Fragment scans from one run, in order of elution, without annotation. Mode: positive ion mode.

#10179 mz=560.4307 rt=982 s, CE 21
# mz Height
64.9775 476
73.9762 364
88.1122 361
138.8152 377
158.9641 522
170.1543 1000
181.9539 428
288.8060 397
518.4495 403

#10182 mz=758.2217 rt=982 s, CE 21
# mz Height
101.0259 32
149.0449 93
221.0844 75
225.0431 34
239.0948 54
281.0507 171
299.0614 267
341.0178 86
344.9753 59
355.0698 113
359.0284 128
415.0355 128
429.0886 157
503.1086 133
542.6642 33
662.9179 28
747.2064 30
758.2209 1000

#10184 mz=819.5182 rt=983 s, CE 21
# mz Height
379.4348 723
416.6573 1000
630.3009 826
710.3132 747
710.4009 650
728.4843 711
731.4946 828
791.6694 760

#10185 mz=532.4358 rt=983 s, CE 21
# mz Height
103.9041 315
117.1392 307
142.1227 1000
163.9399 345
429.4760 268

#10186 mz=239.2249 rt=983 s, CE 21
# mz Height
89.0598 98
102.1277 1000
133.0651 86
133.0856 92

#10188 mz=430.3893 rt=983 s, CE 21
# mz Height
60.0808 94
64.9774 72
75.9271 37
98.9845 44
158.9639 1000
222.1452 35
430.3903 104

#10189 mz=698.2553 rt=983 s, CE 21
# mz Height
102.1278 344
221.0846 484
239.0954 290
463.8342 255
608.2440 240
620.6983 250
698.2531 1000

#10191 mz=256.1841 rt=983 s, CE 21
# mz Height
88.0758 6
125.1071 8
194.0092 41
256.1840 1000

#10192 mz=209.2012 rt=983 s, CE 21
# mz Height
149.0233 41
167.0338 6
209.2010 1000

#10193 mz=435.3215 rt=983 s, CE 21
# mz Height
68.8244 348
90.2920 332
98.6445 369
151.8322 334
209.3519 343
435.3252 1000

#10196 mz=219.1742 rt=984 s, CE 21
# mz Height
71.0426 22
84.1128 22
177.0913 34
184.7952 20
219.1743 1000

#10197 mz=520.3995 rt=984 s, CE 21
# mz Height
102.1275 1000
245.2420 542
287.1656 544

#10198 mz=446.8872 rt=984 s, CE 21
# mz Height
84.0342 491
129.8962 542
149.0231 744
174.9379 1000
190.1634 505
361.0222 513
391.2772 685
446.8863 710

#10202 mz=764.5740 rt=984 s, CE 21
# mz Height
102.1277 1000
764.5743 347

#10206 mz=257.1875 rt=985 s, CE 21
# mz Height
50.0681 8
88.8677 8
100.0058 11
115.0597 9
125.1070 13
141.8428 9
142.1509 8
169.1904 8
195.0128 40
196.0061 10
221.0892 9
257.1875 1000

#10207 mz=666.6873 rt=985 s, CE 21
# mz Height
77.9462 52
80.0109 56
102.1277 1000
110.0398 51
162.0683 47
163.1563 50
250.0455 50
258.1672 47
349.9602 57
482.8561 66
497.2704 59
554.3410 60
565.5668 137
666.6880 160

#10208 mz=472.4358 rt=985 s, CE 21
# mz Height
51.8968 319
65.0376 417
69.9851 319
102.1277 1000
268.1970 348
328.1346 355
404.0752 334
423.8165 341

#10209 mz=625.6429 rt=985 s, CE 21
# mz Height
84.9331 153
88.1120 1000
193.0794 161
201.0706 160
239.8776 173
341.1894 160
513.2548 416
569.3194 243
625.6381 583

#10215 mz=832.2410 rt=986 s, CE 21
# mz Height
165.8828 54
170.1909 62
201.8735 60
211.9431 58
221.0848 160
281.0504 82
299.0616 181
341.0196 68
355.0702 597
359.0302 79
415.0383 65
429.0887 122
490.6994 59
751.4578 67
832.2372 1000

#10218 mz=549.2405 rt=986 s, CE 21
# mz Height
90.0551 720
113.8424 642
207.8094 660
211.1307 900
408.2935 752
413.2657 1000

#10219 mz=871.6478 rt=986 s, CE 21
# mz Height
202.0898 169
209.2010 1000
374.7617 97
418.7500 104
425.0697 101
436.9468 106
492.3938 106
652.0480 117

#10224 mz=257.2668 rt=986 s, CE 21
# mz Height
79.9081 10
167.0730 9
195.0120 24
196.0055 10
257.2668 1000

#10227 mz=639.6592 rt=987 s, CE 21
# mz Height
96.0929 151
102.1278 1000
103.1309 208
135.0110 134
147.1666 142
299.1467 144
538.5383 188
566.5699 191
639.6570 263

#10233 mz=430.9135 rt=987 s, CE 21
# mz Height
60.0808 147
64.9775 110
67.0756 38
88.0700 34
98.9843 42
158.9640 1000
282.8877 37
377.3459 37
411.6701 40
430.9136 166

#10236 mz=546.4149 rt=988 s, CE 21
# mz Height
64.9297 641
66.9742 656
109.1081 751
156.1387 1000
180.0720 734
248.8253 667
514.9787 662

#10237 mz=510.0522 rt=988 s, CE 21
# mz Height
70.0917 514
76.0924 661
88.1123 537
102.1279 1000
126.9059 483
157.0184 527
162.9329 537
213.9076 466
225.8967 561
237.0685 618
460.1463 592

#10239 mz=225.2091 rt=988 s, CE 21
# mz Height
88.1120 240
100.1120 770
102.1277 1000
143.1180 64

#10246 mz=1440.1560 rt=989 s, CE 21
# mz Height
233.0523 881
425.8192 879
624.9902 835
953.5977 1000
1281.8682 881

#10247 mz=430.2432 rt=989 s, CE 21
# mz Height
60.0809 111
64.9774 92
120.9877 49
158.9640 1000
210.8808 43
248.7675 46
268.7442 51
360.0311 76
420.8194 45
430.2431 679

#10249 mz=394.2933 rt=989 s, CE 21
# mz Height
55.0214 429
57.0438 433
57.0699 613
72.0655 485
90.9647 532
149.0229 713
150.0270 822
152.0310 518
162.0213 525
186.9513 482
209.1170 894
224.0738 447
336.1836 540
367.7747 485
377.3269 745
394.2968 1000

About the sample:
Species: Homo sapiens; human cytomegalovirus
Acquired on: Thermo Orbitrap Exploris 240
Material: cultured primary fibroblast cells
Strain: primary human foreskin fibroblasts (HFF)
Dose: 100 ug/mL
Method: positive mode, reversed phase C18
Treatment: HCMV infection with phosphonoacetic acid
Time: 72 hours post infection
Study: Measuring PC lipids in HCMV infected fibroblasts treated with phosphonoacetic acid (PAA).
